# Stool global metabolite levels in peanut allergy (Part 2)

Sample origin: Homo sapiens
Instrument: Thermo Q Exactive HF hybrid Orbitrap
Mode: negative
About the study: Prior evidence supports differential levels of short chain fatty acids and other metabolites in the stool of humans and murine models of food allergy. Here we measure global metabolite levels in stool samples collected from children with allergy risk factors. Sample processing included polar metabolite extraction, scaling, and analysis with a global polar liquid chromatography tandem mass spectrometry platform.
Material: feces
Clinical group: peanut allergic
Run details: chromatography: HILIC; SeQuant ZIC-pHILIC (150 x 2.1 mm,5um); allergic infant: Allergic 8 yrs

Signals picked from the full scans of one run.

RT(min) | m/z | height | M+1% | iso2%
7.19 | 235.0821 | 5.8e4 | - | -
7.21 | 243.0984 | 2.3e5 | 14 | -
7.21 | 121.0573 | 1.6e5 | - | -
7.21 | 163.0606 | 1.3e5 | - | -
7.21 | 115.0392 | 1.0e5 | - | -
7.21 | 217.0825 | 1.0e5 | - | -
7.21 | 228.0983 | 9.6e4 | - | -
7.21 | 162.0223 | 9.0e4 | - | -
7.21 | 189.0569 | 7.9e4 | - | -
7.21 | 225.0874 | 4.9e4 | - | -
7.21 | 131.0707 | 4.8e4 | - | -
7.21 | 331.1624 | 4.8e4 | - | -
7.24 | 205.0347 | 1.1e5 | - | -
7.24 | 125.0348 | 1.0e5 | - | -
7.24 | 101.0234 | 9.0e4 | - | -
7.24 | 165.0550 | 9.0e4 | - | -
7.24 | 149.0600 | 8.8e4 | - | -
7.24 | 135.0655 | 8.7e4 | - | -
7.24 | 269.1504 | 7.0e4 | - | -
7.24 | 116.9277 | 5.6e4 | - | -
7.24 | 235.1702 | 4.6e4 | - | -
7.24 | 153.0662 | 4.4e4 | - | -
7.26 | 145.0500 | 9.6e4 | - | -
7.26 | 321.0825 | 6.2e4 | - | -
7.26 | 103.9980 | 6.0e4 | - | -
7.26 | 261.0786 | 5.8e4 | - | -
7.26 | 173.0561 | 4.6e4 | - | -
7.26 | 99.0442 | 4.5e4 | - | -
7.28 | 89.0382 | 2.5e5 | - | -
7.28 | 244.1301 | 2.4e5 | - | -
7.28 | 117.0771 | 2.2e5 | - | -
7.28 | 146.0450 | 1.5e5 | - | -
7.28 | 87.0077 | 1.1e5 | - | -
7.28 | 245.0665 | 5.7e4 | - | -
7.28 | 357.2504 | 4.7e4 | - | -
7.31 | 95.9792 | 6.7e4 | 14 | -
7.31 | 131.0705 | 5.3e4 | - | -
7.31 | 135.0113 | 4.7e4 | - | -
7.31 | 226.0830 | 4.5e4 | - | -
7.31 | 152.0347 | 4.4e4 | - | -
7.33 | 146.0452 | 1.3e5 | - | -
7.33 | 127.0393 | 1.0e5 | - | -
7.33 | 80.0106 | 5.7e4 | - | -
7.36 | 116.0709 | 7.8e4 | - | -
7.39 | 89.0083 | 2.4e5 | - | -
7.39 | 123.9013 | 6.6e4 | - | -
7.39 | 135.0656 | 4.7e4 | - | -
7.41 | 174.0766 | 2.8e5 | 9 | -
7.43 | 277.1080 | 1.4e5 | 15 | -
7.43 | 138.0497 | 1.3e5 | - | -
7.43 | 187.0968 | 6.8e4 | - | -
7.45 | 161.0813 | 7.3e4 | - | -
7.47 | 130.1125 | 3.2e5 | - | -
7.47 | 267.0735 | 2.7e5 | 9 | -
7.47 | 116.9276 | 1.3e5 | - | -
7.47 | 90.9702 | 1.2e5 | - | -
7.47 | 115.0392 | 8.2e4 | - | -
7.47 | 151.0605 | 7.7e4 | - | -
7.47 | 267.1241 | 7.1e4 | - | -
7.47 | 152.0347 | 5.2e4 | - | -
7.47 | 320.1097 | 4.9e4 | - | -
7.47 | 255.0874 | 4.4e4 | - | -
7.50 | 215.1396 | 2.3e5 | - | -
7.50 | 89.0080 | 1.1e5 | - | -
7.50 | 146.0816 | 7.2e4 | - | -
7.50 | 157.0500 | 6.8e4 | - | -
7.50 | 237.0726 | 5.4e4 | - | -
7.52 | 247.0569 | 1.2e5 | - | -
7.52 | 135.0114 | 1.0e5 | - | -
7.52 | 125.0349 | 9.2e4 | - | -
7.52 | 330.0690 | 8.4e4 | - | -
7.52 | 150.0554 | 8.0e4 | - | -
7.52 | 115.0755 | 8.0e4 | - | -
7.52 | 195.0656 | 5.1e4 | - | -
7.52 | 240.0358 | 5.0e4 | - | -
7.52 | 387.1081 | 4.8e4 | - | -
7.52 | 286.0567 | 4.7e4 | - | -
7.55 | 358.1981 | 1.6e5 | - | -
7.55 | 143.1010 | 1.5e5 | - | -
7.55 | 184.0609 | 1.4e5 | - | -
7.55 | 243.0480 | 1.2e5 | - | -
7.55 | 306.0942 | 1.2e5 | - | -
7.55 | 205.0646 | 1.1e5 | - | -
7.55 | 215.0820 | 7.1e4 | - | -
7.55 | 284.0623 | 5.4e4 | - | -
7.55 | 87.0585 | 4.7e4 | - | -
7.57 | 123.9879 | 2.6e5 | - | -
7.57 | 377.1350 | 1.7e5 | 21 | -
7.57 | 244.0322 | 1.6e5 | - | -
7.57 | 310.0966 | 1.4e5 | - | -
7.57 | 289.0718 | 1.2e5 | - | -
7.57 | 143.1018 | 1.2e5 | - | -
7.57 | 143.0403 | 1.1e5 | - | -
7.57 | 379.1719 | 7.4e4 | - | -
7.57 | 142.0866 | 6.2e4 | - | -
7.57 | 279.0848 | 5.5e4 | - | -
7.57 | 261.0838 | 4.6e4 | - | -
7.57 | 239.0673 | 4.6e4 | - | -
7.60 | 223.0973 | 9.5e4 | - | -
7.60 | 259.1186 | 8.7e4 | - | -
7.60 | 192.0874 | 7.2e4 | - | -
7.60 | 377.0811 | 7.2e4 | - | -
7.60 | 88.0473 | 7.1e4 | - | -
7.60 | 130.1397 | 5.4e4 | - | -
7.60 | 297.1344 | 5.3e4 | - | -
7.60 | 151.0401 | 5.1e4 | - | -
7.63 | 149.0601 | 1.1e5 | - | -
7.63 | 155.0011 | 6.9e4 | - | -
7.63 | 292.0156 | 6.5e4 | - | -
7.63 | 111.0441 | 6.0e4 | - | -
7.63 | 308.1352 | 5.7e4 | - | -
7.63 | 98.0238 | 5.3e4 | - | -
7.63 | 259.0683 | 4.7e4 | - | -
7.65 | 196.0722 | 3.0e5 | - | -
7.65 | 184.0721 | 1.6e5 | - | -
7.65 | 172.0610 | 1.6e5 | - | -
7.65 | 116.0345 | 1.3e5 | - | -
7.65 | 129.7349 | 1.2e5 | 26 | -
7.65 | 130.4394 | 1.1e5 | - | -
7.65 | 115.0755 | 9.2e4 | - | -
7.65 | 235.0567 | 8.6e4 | - | -
7.65 | 292.0126 | 8.4e4 | - | -
7.65 | 253.0927 | 7.6e4 | - | -
7.65 | 199.1701 | 5.9e4 | - | -
7.65 | 497.1986 | 5.7e4 | - | -
7.65 | 474.1474 | 5.6e4 | - | -
7.65 | 188.0772 | 5.2e4 | - | -
7.65 | 131.0623 | 5.1e4 | - | -
7.65 | 205.1153 | 4.7e4 | - | -
7.68 | 245.1393 | 2.8e5 | - | -
7.68 | 155.0342 | 8.1e4 | - | -
7.68 | 122.0648 | 8.1e4 | - | -
7.68 | 314.0858 | 7.6e4 | - | -
7.68 | 291.0945 | 7.5e4 | - | -
7.68 | 320.0778 | 7.5e4 | - | -
7.68 | 153.0386 | 7.0e4 | - | -
7.68 | 163.0242 | 7.0e4 | - | -
7.68 | 157.0613 | 6.3e4 | - | -
7.68 | 130.1014 | 6.0e4 | - | -
7.68 | 171.0654 | 5.8e4 | - | -
7.68 | 392.0291 | 5.7e4 | - | -
7.68 | 87.0588 | 5.4e4 | - | -
7.68 | 239.1288 | 4.7e4 | - | -
7.68 | 209.0483 | 4.4e4 | - | -
7.71 | 201.0877 | 2.6e5 | - | -
7.71 | 101.0599 | 2.6e5 | - | -
7.71 | 123.9881 | 2.3e5 | - | -
7.71 | 131.0838 | 1.8e5 | - | -
7.71 | 173.0449 | 1.7e5 | - | -
7.71 | 142.0502 | 1.5e5 | - | -
7.71 | 150.0415 | 1.2e5 | - | -
7.71 | 205.0650 | 1.2e5 | - | -
7.71 | 149.0602 | 1.1e5 | - | -
7.71 | 121.0573 | 8.8e4 | - | -
7.71 | 292.1940 | 8.5e4 | - | -
7.71 | 421.1472 | 5.7e4 | - | -
7.71 | 127.0755 | 5.2e4 | - | -
7.71 | 135.0444 | 5.2e4 | - | -
7.71 | 272.0771 | 4.4e4 | - | -
7.73 | 135.0655 | 2.3e5 | - | -
7.73 | 228.0988 | 2.3e5 | - | -
7.73 | 230.1141 | 2.2e5 | - | -
7.73 | 128.0603 | 2.2e5 | - | -
7.73 | 274.1409 | 1.6e5 | - | -
7.73 | 134.0481 | 1.5e5 | - | -
7.73 | 155.0434 | 1.5e5 | - | -
7.73 | 420.1683 | 1.1e5 | - | -
7.73 | 132.0932 | 8.0e4 | - | -
7.73 | 116.9276 | 7.8e4 | - | -
7.73 | 238.0716 | 7.0e4 | - | -
7.73 | 322.1146 | 6.9e4 | - | -
7.73 | 223.0819 | 6.9e4 | - | -
7.73 | 122.0240 | 6.7e4 | - | -
7.73 | 127.0393 | 6.3e4 | - | -
7.73 | 225.0514 | 5.4e4 | - | -
7.73 | 189.0511 | 5.1e4 | - | -
7.73 | 213.0874 | 4.9e4 | - | -
7.73 | 191.0305 | 4.7e4 | - | -
7.73 | 263.0559 | 4.6e4 | - | -
7.76 | 154.9739 | 1.8e5 | - | -
7.76 | 150.0166 | 9.3e4 | - | -
7.76 | 122.0653 | 9.3e4 | - | -
7.76 | 129.0548 | 7.6e4 | - | -
7.76 | 331.1187 | 7.3e4 | - | -
7.76 | 156.0064 | 7.1e4 | - | -
7.76 | 268.9615 | 7.0e4 | - | -
7.76 | 287.1498 | 5.7e4 | - | -
7.76 | 180.0439 | 5.2e4 | - | -
7.76 | 159.0653 | 4.8e4 | - | -
7.76 | 185.0450 | 4.8e4 | - | -
7.76 | 169.0169 | 4.7e4 | - | -
7.76 | 341.1023 | 4.6e4 | - | -
7.76 | 96.9766 | 4.4e4 | - | -
7.79 | 205.9936 | 3.0e5 | - | -
7.79 | 335.0883 | 2.1e5 | 31 | -
7.79 | 100.0519 | 1.9e5 | - | -
7.79 | 385.0926 | 1.8e5 | 33 | -
7.79 | 230.0665 | 1.1e5 | - | -
7.79 | 202.0464 | 1.1e5 | - | -
7.79 | 217.0097 | 8.5e4 | - | -
7.79 | 114.9354 | 7.4e4 | - | -
7.79 | 89.0084 | 6.7e4 | - | -
7.79 | 192.5440 | 6.0e4 | - | -
7.82 | 224.0926 | 1.4e5 | - | -
7.82 | 164.0472 | 1.3e5 | 15 | -
7.82 | 199.0721 | 1.1e5 | - | -
7.82 | 95.0604 | 7.8e4 | - | -
7.82 | 189.0400 | 7.8e4 | - | -
7.82 | 161.0327 | 7.1e4 | - | -
7.82 | 206.7493 | 6.9e4 | - | -
7.82 | 205.3454 | 5.8e4 | - | -
7.82 | 190.0504 | 5.3e4 | - | -
7.82 | 297.1091 | 4.8e4 | - | -
7.84 | 413.0989 | 3.1e5 | 31 | -
7.84 | 228.0274 | 2.9e5 | 16 | -
7.84 | 283.0681 | 2.3e5 | 6 | -
7.84 | 329.1027 | 1.8e5 | 25 | -
7.84 | 160.0397 | 1.8e5 | - | -
7.84 | 221.0562 | 9.8e4 | - | -
7.84 | 142.0504 | 8.7e4 | - | -
7.84 | 266.0894 | 8.4e4 | - | -
7.84 | 435.0808 | 7.8e4 | - | -
7.84 | 80.0106 | 7.6e4 | - | -
7.84 | 173.0450 | 6.1e4 | - | -
7.84 | 270.0981 | 5.2e4 | - | -
7.84 | 165.0404 | 5.1e4 | - | -
7.87 | 212.0407 | 1.6e5 | - | -
7.87 | 192.0421 | 1.5e5 | - | -
7.87 | 306.1193 | 1.0e5 | - | -
7.87 | 346.1042 | 8.0e4 | - | -
7.87 | 128.0707 | 7.8e4 | - | -
7.87 | 186.0764 | 5.4e4 | - | -
7.87 | 139.0807 | 5.1e4 | - | -
7.87 | 218.0667 | 4.6e4 | - | -
7.89 | 93.0335 | 2.4e5 | - | -
7.89 | 96.9687 | 1.6e5 | - | -
7.89 | 183.0295 | 9.7e4 | - | -
7.89 | 323.0981 | 8.4e4 | - | -
7.89 | 323.1714 | 5.4e4 | - | -
7.89 | 260.1040 | 5.3e4 | - | -
7.89 | 233.0665 | 5.3e4 | - | -
7.89 | 177.0666 | 4.5e4 | - | -
7.92 | 161.0450 | 3.0e5 | - | -
7.92 | 171.0769 | 1.7e5 | - | -
7.92 | 251.1148 | 1.5e5 | - | -
7.92 | 220.1784 | 1.5e5 | - | -
7.92 | 159.0656 | 1.2e5 | - | -
7.92 | 265.0677 | 1.2e5 | - | -
7.92 | 101.0230 | 1.1e5 | - | -
7.92 | 128.0711 | 1.1e5 | - | -
7.92 | 182.0488 | 9.8e4 | - | -
7.92 | 231.1234 | 7.8e4 | - | -
7.92 | 242.0222 | 7.3e4 | - | -
7.92 | 370.1143 | 7.3e4 | - | -
7.92 | 165.0299 | 6.1e4 | - | -
7.92 | 108.0368 | 5.5e4 | - | -
7.92 | 76.9689 | 4.9e4 | - | -
7.95 | 306.0877 | 2.1e5 | - | -
7.95 | 244.0494 | 1.7e5 | - | -
7.95 | 189.0876 | 1.4e5 | - | -
7.95 | 307.0660 | 1.3e5 | - | -
7.95 | 245.0488 | 9.7e4 | - | -
7.95 | 140.9855 | 8.1e4 | - | -
7.95 | 224.0639 | 7.9e4 | - | -
7.95 | 90.0267 | 7.2e4 | - | -
7.95 | 191.0554 | 6.4e4 | - | -
7.95 | 354.0829 | 6.0e4 | - | -
7.95 | 192.0427 | 5.9e4 | - | -
7.95 | 259.1188 | 5.0e4 | - | -
7.98 | 152.5324 | 2.5e5 | 13 | -
7.98 | 127.0392 | 7.4e4 | - | -
7.98 | 149.0604 | 6.4e4 | - | -
7.98 | 95.9791 | 5.6e4 | - | -
7.98 | 116.9333 | 5.1e4 | - | -
7.98 | 130.1024 | 4.9e4 | - | -
7.98 | 103.9978 | 4.5e4 | - | -
8.01 | 138.9760 | 1.3e5 | - | -
8.01 | 321.0997 | 1.0e5 | - | -
8.01 | 136.0394 | 5.3e4 | - | -
8.01 | 351.0827 | 4.6e4 | - | -
8.03 | 93.0337 | 1.7e5 | - | -
8.03 | 330.1669 | 1.7e5 | 25 | -
8.03 | 121.0287 | 1.6e5 | - | -
8.03 | 389.1243 | 1.5e5 | - | -
8.03 | 152.0344 | 1.4e5 | - | -
8.03 | 167.0014 | 1.2e5 | - | -
8.03 | 125.0348 | 1.1e5 | - | -
8.03 | 131.0837 | 1.1e5 | - | -
8.03 | 194.0575 | 1.1e5 | - | -
8.03 | 116.9277 | 1.0e5 | - | -
8.03 | 159.0292 | 9.7e4 | - | -
8.03 | 123.9013 | 8.8e4 | - | -
8.03 | 153.0284 | 8.3e4 | - | -
8.03 | 171.1384 | 7.7e4 | - | -
8.03 | 218.1031 | 7.3e4 | - | -
8.03 | 342.0859 | 6.6e4 | - | -
8.03 | 132.0932 | 6.6e4 | - | -
8.03 | 130.0332 | 4.6e4 | - | -
8.03 | 165.0405 | 4.6e4 | - | -
8.06 | 143.1071 | 1.7e5 | - | -
8.06 | 87.0075 | 1.5e5 | - | -
8.06 | 99.0441 | 1.4e5 | - | -
8.06 | 115.0756 | 1.0e5 | - | -
8.06 | 432.1182 | 8.5e4 | - | -
8.06 | 178.0715 | 8.3e4 | - | -
8.06 | 130.4393 | 8.0e4 | - | -
8.06 | 172.0247 | 7.5e4 | - | -
8.06 | 190.0717 | 7.4e4 | - | -
8.06 | 235.1703 | 6.4e4 | - | -
8.06 | 341.1199 | 6.3e4 | - | -
8.06 | 246.0768 | 5.5e4 | - | -
8.06 | 120.0494 | 4.5e4 | - | -
8.08 | 192.0332 | 2.5e5 | - | -
8.08 | 289.1658 | 1.4e5 | - | -
8.08 | 219.0507 | 1.0e5 | - | -
8.08 | 160.0611 | 1.0e5 | - | -
8.08 | 418.1392 | 8.5e4 | - | -
8.08 | 190.0712 | 8.3e4 | - | -
8.08 | 114.9353 | 7.2e4 | - | -
8.08 | 126.0190 | 6.6e4 | - | -
8.08 | 234.0980 | 6.3e4 | - | -
8.08 | 188.0922 | 6.2e4 | - | -
8.08 | 286.0932 | 6.0e4 | - | -
8.08 | 343.2359 | 5.3e4 | - | -
8.10 | 194.0585 | 1.0e5 | - | -
8.10 | 316.1509 | 8.5e4 | - | -
8.10 | 215.0556 | 6.9e4 | - | -
8.10 | 140.0057 | 6.6e4 | - | -
8.10 | 229.1078 | 6.4e4 | - | -
8.10 | 276.0985 | 5.8e4 | - | -
8.10 | 290.1246 | 5.5e4 | - | -
8.10 | 126.9042 | 5.4e4 | - | -
8.10 | 165.0760 | 5.4e4 | - | -
8.10 | 242.1110 | 5.4e4 | - | -
8.10 | 160.9884 | 5.1e4 | - | -
8.10 | 231.0984 | 4.5e4 | - | -
8.13 | 270.0731 | 1.4e5 | - | -
8.13 | 144.0784 | 1.0e5 | - | -
8.13 | 289.0599 | 9.2e4 | - | -
8.13 | 277.0496 | 8.4e4 | - | -
8.13 | 360.0966 | 8.0e4 | - | -
8.13 | 286.9873 | 7.4e4 | - | -
8.13 | 203.0557 | 6.7e4 | - | -
8.13 | 98.0236 | 6.1e4 | - | -
8.13 | 280.1399 | 5.9e4 | - | -
8.13 | 116.9336 | 5.2e4 | - | -
8.13 | 176.0558 | 4.9e4 | - | -
8.13 | 305.0876 | 4.7e4 | - | -
8.13 | 80.9641 | 4.5e4 | - | -
8.15 | 404.1229 | 1.8e5 | - | -
8.15 | 103.0392 | 8.0e4 | - | -
8.15 | 335.0618 | 7.9e4 | - | -
8.15 | 238.0720 | 7.7e4 | - | -
8.15 | 176.0711 | 7.0e4 | - | -
8.15 | 285.1092 | 6.5e4 | - | -
8.15 | 221.0663 | 6.5e4 | - | -
8.15 | 95.9792 | 6.4e4 | - | -
8.15 | 313.0707 | 6.3e4 | - | -
8.15 | 181.0069 | 5.5e4 | - | -
8.15 | 441.1791 | 5.2e4 | - | -
8.15 | 269.1505 | 5.0e4 | - | -
8.15 | 94.9963 | 4.8e4 | - | -
8.15 | 364.1610 | 4.6e4 | - | -
8.19 | 273.0437 | 3.2e5 | 14 | -
8.19 | 390.0863 | 2.1e5 | 27 | -
8.19 | 418.1024 | 1.7e5 | - | -
8.19 | 176.0018 | 1.4e5 | - | -
8.19 | 124.6595 | 1.1e5 | - | -
8.19 | 125.3227 | 9.4e4 | - | -
8.19 | 136.5189 | 7.0e4 | - | -
8.19 | 89.0383 | 5.9e4 | - | -
8.19 | 96.9764 | 5.8e4 | - | -
8.19 | 130.0503 | 5.3e4 | - | -
8.19 | 117.0184 | 4.5e4 | - | -
8.21 | 148.0753 | 2.5e5 | - | -
8.21 | 225.0765 | 2.0e5 | - | -
8.21 | 307.0491 | 2.0e5 | - | -
8.21 | 173.0563 | 1.5e5 | - | -
8.21 | 79.9556 | 1.2e5 | - | -
8.21 | 93.0447 | 1.0e5 | - | -
8.21 | 329.0660 | 1.0e5 | - | -
8.21 | 328.0706 | 1.0e5 | - | -
8.21 | 145.0500 | 9.6e4 | - | -
8.21 | 127.0393 | 9.5e4 | - | -
8.21 | 121.0574 | 7.7e4 | - | -
8.21 | 120.0496 | 7.5e4 | - | -
8.21 | 231.1067 | 6.9e4 | - | -
8.21 | 133.0498 | 6.7e4 | - | -
8.24 | 121.0287 | 1.2e5 | - | -
8.24 | 93.0449 | 1.1e5 | - | -
8.24 | 129.0549 | 8.6e4 | - | -
8.24 | 122.0240 | 7.4e4 | - | -
8.24 | 125.0073 | 6.7e4 | - | -
8.24 | 147.0294 | 6.6e4 | - | -
8.24 | 124.9734 | 6.4e4 | - | -
8.24 | 277.0738 | 6.0e4 | - | -
8.24 | 129.0913 | 5.6e4 | - | -
8.24 | 76.9689 | 5.2e4 | - | -
8.24 | 127.0120 | 4.9e4 | - | -
8.24 | 180.0660 | 4.4e4 | - | -
